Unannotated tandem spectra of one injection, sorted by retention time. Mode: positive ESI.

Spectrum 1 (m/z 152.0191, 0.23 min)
76.0693 100
82.9374 6
90.9732 6
110.0040 35
130.0134 8
152.0182 97

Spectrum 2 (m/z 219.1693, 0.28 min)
144.0979 100
145.1032 8
158.9194 4
159.0824 3
173.1301 3
219.1686 16

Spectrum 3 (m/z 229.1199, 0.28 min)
88.0342 3
114.0622 18
115.0650 8
118.0561 2
118.0860 5
132.0619 16
133.0660 3
144.1013 3
160.0610 3
166.0888 3
169.0312 6
169.9281 3
170.8908 3
173.0128 4
210.1522 4
211.1139 2
229.1201 100

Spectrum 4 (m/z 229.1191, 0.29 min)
114.0630 7
115.0530 3
116.0662 6
125.0324 3
132.0619 13
138.1002 4
168.0465 3
169.0276 4
170.0194 5
184.1034 4
186.9492 3
190.0169 3
200.9462 5
204.9571 4
229.1197 100

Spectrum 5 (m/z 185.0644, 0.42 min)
113.9590 8
121.0703 6
125.0523 8
125.9591 8
128.0408 10
137.0683 12
140.0395 23
141.0435 7
142.9503 6
149.0652 6
150.9803 9
153.9551 5
154.0617 9
157.0689 90
158.0766 6
161.9395 6
162.1077 7
167.0794 12
171.9623 7
175.9647 8
185.0621 100

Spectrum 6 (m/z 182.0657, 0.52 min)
74.9450 17
120.9603 7
121.0238 8
126.0317 25
131.9629 10
141.0200 16
141.9611 12
147.0206 10
152.0090 29
153.0907 17
155.0532 100
158.9744 11
159.9650 20
165.0368 17
166.0494 12
166.0733 15
170.0424 8
176.9757 15

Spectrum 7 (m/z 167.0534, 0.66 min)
84.9495 1
103.0476 1
110.0315 3
111.0386 1
120.0766 21
121.0788 3
131.0468 1
149.0604 3
167.0537 100

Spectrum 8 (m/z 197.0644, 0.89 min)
96.0403 5
98.9797 6
136.9318 14
142.0609 6
156.9623 11
169.0704 9
172.9365 5
174.9744 12
197.0629 100

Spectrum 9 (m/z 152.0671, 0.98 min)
110.0520 14
130.0097 5
131.9965 5
134.0569 5
152.0689 100

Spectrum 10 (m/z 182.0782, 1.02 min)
80.9876 11
108.0386 20
111.0192 13
118.9333 11
122.0547 12
129.9674 13
130.9617 11
137.0757 13
138.0263 14
138.0636 37
142.9568 10
150.0529 10
159.9689 45
170.9792 16
182.0760 100

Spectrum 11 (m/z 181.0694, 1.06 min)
113.9635 3
137.0817 7
138.0620 19
141.0084 4
157.9700 2
165.0397 4
181.0695 100

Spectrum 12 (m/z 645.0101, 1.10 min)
327.0495 43
337.9937 38
338.1374 55
348.8540 51
396.0674 43
398.8175 43
407.8323 43
430.8412 45
481.7915 36
502.8419 34
525.7670 47
543.7436 34
544.7241 43
547.9042 49
645.0077 100

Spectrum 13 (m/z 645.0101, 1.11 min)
300.8312 66
304.9328 42
326.7661 47
337.1002 55
377.8476 50
377.9525 89
404.7710 53
466.7760 53
472.1318 76
526.7438 47
542.8981 68
641.5251 76
645.0143 100

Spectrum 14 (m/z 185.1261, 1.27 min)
121.0183 6
125.0992 13
126.0892 85
127.0908 16
130.9611 5
143.1189 12
143.9417 5
146.9570 5
163.9321 4
174.9754 7
181.9932 5
185.1261 100

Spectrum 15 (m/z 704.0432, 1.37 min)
253.1192 9
306.8517 5
350.9139 4
356.9214 4
398.7682 6
398.8358 6
498.7865 6
522.4056 5
571.9183 7
592.3929 4
625.9243 6
634.7993 6
643.9584 12
644.0091 100
645.0054 20
679.7967 6

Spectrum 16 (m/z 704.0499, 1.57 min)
83.0168 7
420.7898 6
430.8214 5
484.7832 6
484.8267 6
542.7339 7
552.0612 6
561.8122 6
580.8472 7
602.0139 11
604.6953 6
611.7427 6
644.0083 100
645.0017 12

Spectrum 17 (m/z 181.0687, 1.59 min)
88.9454 1
106.0250 3
113.9640 1
124.0476 7
135.0501 11
141.9549 3
159.9675 2
172.9660 1
174.9839 1
181.0690 100

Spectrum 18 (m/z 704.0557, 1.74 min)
196.0166 4
360.8605 8
379.9380 5
420.8630 4
482.9821 4
487.8293 4
522.9573 4
529.1721 4
537.7624 5
558.9019 4
581.0699 5
586.7136 6
593.9371 7
594.1006 4
600.9854 4
644.0086 100
644.0906 5
645.0069 14
646.0343 8
663.0042 4

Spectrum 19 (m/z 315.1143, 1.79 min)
149.0558 100
150.0580 12
152.9707 5
216.8961 5
232.9711 10
236.9570 5
253.2064 5
270.9245 5
270.9413 6
273.9548 8
274.0246 5
299.2883 8
307.1403 7

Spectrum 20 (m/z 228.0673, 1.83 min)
85.0731 4
125.9939 3
147.0036 4
150.0609 4
162.0516 4
163.9390 5
166.0170 4
180.0804 4
198.0727 15
212.1240 4
228.0670 100

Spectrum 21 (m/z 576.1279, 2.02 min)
174.0138 6
193.0272 6
210.0457 15
218.0155 10
224.0373 8
236.0201 19
254.0321 16
346.1073 6
358.0644 6
383.0750 6
386.0814 7
397.0730 36
398.0744 13
415.0828 100
416.0864 24
419.0561 10
425.0498 6
430.0962 7
461.1960 9
517.0368 15
519.9897 6
521.9442 6

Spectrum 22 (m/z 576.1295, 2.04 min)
174.0089 6
180.0612 9
192.0314 7
202.0509 6
210.0440 13
218.0119 7
236.0152 9
238.9616 7
254.0342 10
292.9675 5
327.1036 28
328.1051 5
345.1039 11
350.0303 6
355.9699 8
371.0929 10
397.0711 74
398.0744 15
415.0836 100
416.0600 10
461.0547 9
497.0058 5

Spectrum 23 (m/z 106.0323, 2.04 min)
77.0333 23
94.6816 17
106.0305 100

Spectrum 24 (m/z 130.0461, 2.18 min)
83.0541 5
84.0386 55
85.0400 3
102.0544 3
130.0452 100

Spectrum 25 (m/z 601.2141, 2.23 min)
186.0144 8
188.0343 8
271.0779 7
287.1012 100
288.1022 21
289.1048 7
319.0374 10
320.0485 13
337.1056 27
341.0957 9
383.0423 10
405.0452 8
419.0346 8
451.0058 7
490.9936 7
496.9203 7
510.1028 10
520.9885 10
523.9704 7
524.9916 7
545.1378 7
554.8600 7

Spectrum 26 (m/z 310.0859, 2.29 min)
84.0376 4
130.0470 18
131.0577 3
166.0157 5
181.0403 100
182.0420 13
200.0382 2
262.9972 4
280.9992 9
306.0186 3
310.0859 17

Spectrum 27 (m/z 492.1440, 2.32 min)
138.0859 7
150.0889 18
151.0425 8
151.0773 7
176.0075 9
182.0676 14
186.0404 7
197.0332 12
219.0739 8
228.0345 9
313.0758 8
316.1129 42
317.1174 25
338.1085 9
370.0038 7
384.9120 13
395.0994 12
412.0440 8
434.9199 7
445.0000 11
469.0396 9
492.1419 100

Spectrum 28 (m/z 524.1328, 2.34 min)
82.9382 4
135.0511 9
150.0869 18
151.0939 5
161.0562 5
166.0845 6
182.0607 21
257.1156 4
284.1366 8
299.1198 4
311.0857 7
311.1438 6
327.0727 4
346.1213 79
347.0905 6
347.1237 22
348.1014 23
349.1026 12
349.1932 6
368.1537 5
522.1550 100
524.1371 66

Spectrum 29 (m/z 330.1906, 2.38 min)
123.0798 11
125.0821 13
149.0564 100
150.0582 12
152.0905 14
154.0790 19
167.0374 13
209.1542 12
245.8918 14
257.1285 24
258.1272 14
268.9224 13
282.1174 12
284.1188 12
285.1459 15
298.1525 13
299.1413 15
300.1596 19
306.9772 20
316.1131 23
328.1831 12
330.1944 64

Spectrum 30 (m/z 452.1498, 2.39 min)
149.0770 1
152.0872 16
165.1046 2
255.1323 2
281.1478 3
283.1252 2
284.1358 1
285.1414 29
286.1450 9
287.1472 1
298.1475 2
299.1521 5
300.1659 56
301.1688 15
302.1756 2
330.1238 2
331.1304 16
332.1360 4
452.1501 100

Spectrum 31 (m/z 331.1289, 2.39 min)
103.0413 6
130.0589 8
149.0566 35
150.0856 4
151.0781 5
151.1001 13
154.0820 11
180.0471 11
182.0610 18
198.0548 6
210.9632 5
273.1481 5
283.1246 10
285.1353 9
294.1334 5
298.1440 6
300.1684 15
301.1699 6
313.0924 6
314.0528 6
326.9870 5
331.1321 100

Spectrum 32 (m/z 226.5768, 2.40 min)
76.0147 4
86.9840 6
88.0345 3
94.0669 3
120.0028 5
120.0783 5
121.0078 4
122.0231 25
123.0300 16
136.0732 3
149.0734 4
150.0886 31
151.0791 10
152.0883 14
152.9915 5
153.0887 5
166.0663 100
168.0959 10
181.0385 16
182.0436 42
183.0480 9
184.0464 5

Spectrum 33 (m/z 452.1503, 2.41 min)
101.0525 2
149.0590 2
149.0808 4
152.0867 16
165.0943 5
233.0989 2
257.1524 2
260.9780 2
266.1192 2
271.1262 2
285.1407 25
286.1454 6
299.1588 9
300.1652 71
301.1712 11
331.1294 16
332.1298 3
393.0178 2
394.9475 2
395.0725 2
431.8642 2
452.1512 100

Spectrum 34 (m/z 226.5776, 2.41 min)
88.0345 24
104.9981 14
120.0053 20
120.0754 13
121.0144 19
122.0224 29
134.0340 13
149.0702 14
150.0864 43
151.0820 27
152.0831 20
152.9967 13
164.0845 21
165.0175 13
166.0672 100
180.0506 18
181.0356 31
182.0447 56
183.0490 17
199.0849 23
209.0731 17
211.1111 15

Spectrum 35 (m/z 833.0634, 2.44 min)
293.0131 100
294.0146 12
295.0109 7
311.0260 3
563.0383 13
564.0377 5
565.0328 3

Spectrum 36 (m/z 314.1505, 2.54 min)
132.0427 11
141.0489 8
149.0571 100
150.0626 17
170.9826 6
196.1004 7
196.9881 7
210.9063 11
211.9840 8
214.0126 9
227.0441 8
254.9157 14
257.0222 7
257.0541 8
275.0798 12
280.1074 8
282.1262 7
297.0145 9
298.1165 8
298.1609 7
299.1288 11
314.1489 76

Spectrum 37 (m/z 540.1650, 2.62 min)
145.0583 8
152.0847 16
165.0972 10
220.1046 8
255.1340 9
269.1491 19
271.1675 8
281.0624 10
281.1529 8
285.1420 46
300.1641 100
301.1700 18
307.1268 10
337.1220 8
341.0633 9
397.0993 14
404.2125 9
421.2725 10
439.1595 12
503.0616 8
537.1627 13
540.1669 54

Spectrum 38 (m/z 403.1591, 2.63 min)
113.9982 5
162.9978 7
164.0753 5
192.1104 6
216.0601 8
217.0807 6
227.1243 100
227.2461 7
228.1336 17
263.1384 5
264.1310 5
269.0954 8
272.9207 5
290.1114 6
306.0667 6
323.0436 10
343.1221 6
364.0556 7
391.0522 5
394.4710 5
403.1608 54

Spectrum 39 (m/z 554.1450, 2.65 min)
149.0650 10
166.0818 13
200.1652 6
296.1386 16
314.1487 7
324.1651 7
330.0751 7
360.0986 66
360.1480 7
362.1044 18
378.1118 82
379.1191 10
379.1548 8
380.1157 8
381.0386 7
405.0752 6
406.0768 8
454.6717 6
490.1774 8
490.5825 7
515.0768 6
554.1482 100

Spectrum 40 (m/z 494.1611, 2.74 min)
116.9932 5
149.0821 6
152.0870 10
200.9513 5
227.1235 4
269.1403 6
270.1436 7
275.0305 6
278.1953 5
285.1397 45
289.9991 5
300.1669 100
301.1628 17
318.1614 10
319.1734 5
341.0688 7
360.0421 6
396.9982 5
403.9931 7
425.4581 5
482.7781 5
494.1591 94

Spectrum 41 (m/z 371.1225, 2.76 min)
136.9837 6
170.0627 4
173.0835 4
190.0829 63
191.0932 6
203.0211 5
204.0320 9
205.0268 10
205.0525 7
208.0906 4
220.0298 12
221.0292 47
222.0089 5
222.0290 7
272.1278 5
286.9661 5
287.9538 6
330.9325 4
342.0925 4
353.1261 5
355.1133 4
371.1208 100

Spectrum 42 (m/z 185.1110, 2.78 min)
143.0950 8
144.9912 8
145.0986 12
153.9571 8
163.0004 6
181.0203 7
181.1280 7
181.9507 11
185.1124 100

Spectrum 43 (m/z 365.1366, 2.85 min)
135.1189 6
150.0862 21
152.0880 46
153.1266 10
155.1387 5
157.1221 5
159.0257 6
168.0980 37
169.0938 9
184.0949 33
185.1042 5
196.0428 9
200.0711 8
214.0531 39
216.0427 7
232.0799 6
233.0725 5
245.9324 5
308.1570 8
325.6610 5
335.1038 5
365.1377 100

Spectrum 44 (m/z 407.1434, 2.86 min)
107.0849 5
149.1504 8
167.0097 9
195.1339 5
199.0210 5
209.0558 5
211.1302 8
216.2114 8
231.1121 100
231.1575 19
232.1201 22
248.1338 5
274.1423 6
323.0591 7
332.2209 5
355.0284 7
355.2454 5
357.0556 6
363.0499 5
401.0137 6
405.0888 5
407.1489 10

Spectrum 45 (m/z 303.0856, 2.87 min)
123.1115 6
125.0711 4
134.0903 4
137.0500 4
147.1110 4
153.0153 50
157.1026 6
167.1247 5
169.0629 5
177.0130 6
177.0529 39
178.0543 8
179.0250 6
191.0960 7
201.0513 5
219.1143 5
229.1246 4
261.0302 6
261.0673 4
281.0450 7
286.1970 4
303.0895 100

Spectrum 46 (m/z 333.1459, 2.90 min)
120.0767 3
136.0703 3
149.0370 2
149.0569 3
150.0869 13
151.0944 10
152.0869 14
153.0981 1
166.0257 2
168.0979 3
169.9277 1
182.0608 35
183.0614 3
184.0564 2
184.0841 1
285.1500 1
286.1451 2
299.1609 3
300.1655 10
316.1080 2
331.1319 17
333.1450 100

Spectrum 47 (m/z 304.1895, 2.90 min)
143.0485 6
153.0168 13
167.1077 6
177.0599 4
179.0249 7
187.0784 4
190.0833 4
191.0297 4
198.1021 5
201.1247 4
207.0827 4
212.9600 5
220.9324 5
226.1247 4
230.1253 5
261.1305 4
266.0680 7
270.1870 4
281.0319 4
287.1959 4
304.1877 100

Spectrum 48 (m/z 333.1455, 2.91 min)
85.0190 1
105.0585 1
120.0738 2
137.0733 1
149.0543 4
150.0878 15
151.0952 5
152.0866 14
168.0990 3
182.0610 27
183.0610 5
184.0580 1
268.9485 1
282.1084 1
286.1444 1
299.1533 1
300.1654 11
301.1651 2
317.1110 1
331.1279 8
331.2070 2
333.1451 100

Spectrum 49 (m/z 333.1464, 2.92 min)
105.0655 1
120.0729 3
136.0709 3
149.0585 7
150.0572 1
150.0880 8
151.0970 4
152.0878 9
168.0996 2
182.0611 21
183.0626 3
211.1177 1
295.2020 1
299.1572 2
300.1638 6
301.1648 2
312.1108 1
316.1015 2
331.0807 1
331.1298 30
331.2027 1
333.1441 100

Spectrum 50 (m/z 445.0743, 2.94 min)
149.0804 4
151.0959 14
152.0871 9
159.0272 4
182.0612 100
184.0577 6
185.0671 5
207.1434 4
235.1693 12
253.1827 8
269.1439 6
271.1556 4
285.1312 7
299.1656 6
300.1652 22
301.1826 6
331.1309 5
365.1175 38
365.1616 5
366.1234 4
367.1098 5
445.0793 4

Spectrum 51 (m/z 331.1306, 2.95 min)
109.0991 2
120.0739 1
127.1084 2
147.1118 1
149.0565 7
150.0915 2
152.0899 2
180.0446 1
208.9924 1
271.1523 3
272.1509 1
273.1387 1
283.1230 3
284.1280 2
297.1588 1
298.1447 2
300.1333 2
300.1641 1
313.1454 1
316.0991 4
329.1235 1
331.1307 100

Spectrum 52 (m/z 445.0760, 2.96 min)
136.0723 8
145.0970 6
152.0841 13
157.0339 8
165.0885 6
179.0210 6
182.0322 5
182.0594 100
215.0606 6
235.1716 7
270.1189 6
273.1053 6
284.1465 7
296.8796 6
300.1659 37
301.1668 12
324.8891 6
332.1433 7
344.4106 8
365.1189 31
385.2061 11
426.1714 7

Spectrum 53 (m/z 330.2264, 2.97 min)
109.0999 6
113.0521 5
120.0788 8
127.1062 12
128.1072 7
145.0407 5
149.0576 13
150.0877 6
151.0387 3
160.0650 4
182.0838 5
189.1387 4
198.0714 5
250.1509 4
254.0075 4
271.1523 16
273.1532 7
283.0927 4
283.1297 4
287.1365 4
300.1517 6
330.2305 100

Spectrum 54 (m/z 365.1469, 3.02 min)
104.0205 68
120.0746 85
137.1007 57
150.0879 36
152.0785 34
166.0857 51
192.8434 45
198.0439 34
201.0002 38
214.0496 64
243.0976 43
264.9496 43
280.9046 51
292.9513 43
303.2997 70
316.8855 43
316.9435 66
325.2364 68
326.8978 81
347.2240 100
363.1712 36
363.2194 70

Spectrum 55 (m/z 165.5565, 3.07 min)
84.9520 38
99.0405 48
126.0583 48
134.0505 83
134.0650 100
138.0154 52
157.0400 54

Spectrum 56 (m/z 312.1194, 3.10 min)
79.0482 2
85.0250 7
121.0952 5
137.0949 2
144.0959 3
149.0554 5
196.9622 2
199.1083 2
210.9208 2
227.0931 2
229.0537 2
231.0222 2
235.1213 2
236.1110 2
247.0518 2
251.1288 10
271.0887 2
277.1534 7
278.1552 3
300.0898 3
310.2025 38
312.1190 100

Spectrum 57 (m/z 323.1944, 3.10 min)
75.0965 7
119.0763 4
147.1144 5
171.0770 4
199.1125 4
213.1251 6
215.1393 7
222.9205 4
226.8646 4
227.1228 4
227.1453 22
228.1470 4
243.1003 4
249.9505 4
264.9567 6
265.9905 5
279.0050 4
283.1002 4
287.2233 8
315.0962 4
321.1239 4
323.1966 100

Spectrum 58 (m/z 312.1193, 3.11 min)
79.0475 5
85.0217 29
87.0301 2
107.0845 2
121.0975 7
122.0953 4
149.0559 6
149.0965 4
159.0524 3
167.1075 3
194.0861 5
236.1248 2
251.1275 6
252.1335 4
252.9849 2
271.0940 3
275.0043 2
277.1530 6
279.0202 2
309.8148 2
310.2017 88
312.1192 100

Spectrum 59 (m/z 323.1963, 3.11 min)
95.0329 3
135.0024 4
145.0574 4
171.0757 16
194.0404 5
209.1168 4
213.1254 10
214.1250 3
215.1426 5
227.1449 8
228.1296 3
236.9423 3
258.8603 3
260.9496 2
264.9080 2
280.1635 3
284.1115 4
287.2143 10
288.2264 14
291.3290 3
323.1974 100

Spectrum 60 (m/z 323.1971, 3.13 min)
148.1092 7
149.0935 6
165.0135 6
204.8898 4
205.0181 7
213.1234 6
215.1402 7
221.0434 5
227.1355 5
234.9798 6
247.0220 6
250.0502 7
254.9771 5
263.0119 10
281.8862 5
281.9648 8
287.2174 20
288.2143 10
306.1007 5
321.1649 5
323.1931 100

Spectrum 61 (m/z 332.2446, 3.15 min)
149.0562 53
149.1111 5
150.0854 4
151.0793 5
167.1067 5
197.0413 5
207.1404 6
233.1902 5
248.0563 5
248.0738 7
248.9904 8
258.1299 5
291.0460 7
295.0965 5
295.1452 8
304.8919 5
308.9755 6
311.0796 5
314.0879 6
317.1279 6
330.1089 100
332.2419 29

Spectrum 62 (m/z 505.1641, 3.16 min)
135.0703 7
149.0814 11
152.0859 29
166.0981 5
282.1555 5
285.1383 45
286.1413 13
299.1584 17
300.1652 100
301.1648 13
327.1888 6
327.2178 6
331.1240 8
333.2470 6
358.8902 5
395.8856 5
401.0428 5
437.1645 6
438.1979 6
457.9784 5
475.1999 6
505.1620 75

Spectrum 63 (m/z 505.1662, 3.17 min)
149.0795 9
152.0854 35
165.0961 10
182.0609 8
192.0503 7
210.0314 7
238.0893 7
238.8844 11
269.1404 7
281.1464 9
285.1455 29
286.1467 7
299.1600 12
300.1656 95
301.1820 7
304.9455 7
337.1082 11
382.0356 8
404.9781 9
429.2074 7
503.2256 30
505.1680 100

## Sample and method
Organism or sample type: Homo sapiens
Acquired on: maXis
Sample: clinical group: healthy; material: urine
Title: DrugMetabolism
Accession: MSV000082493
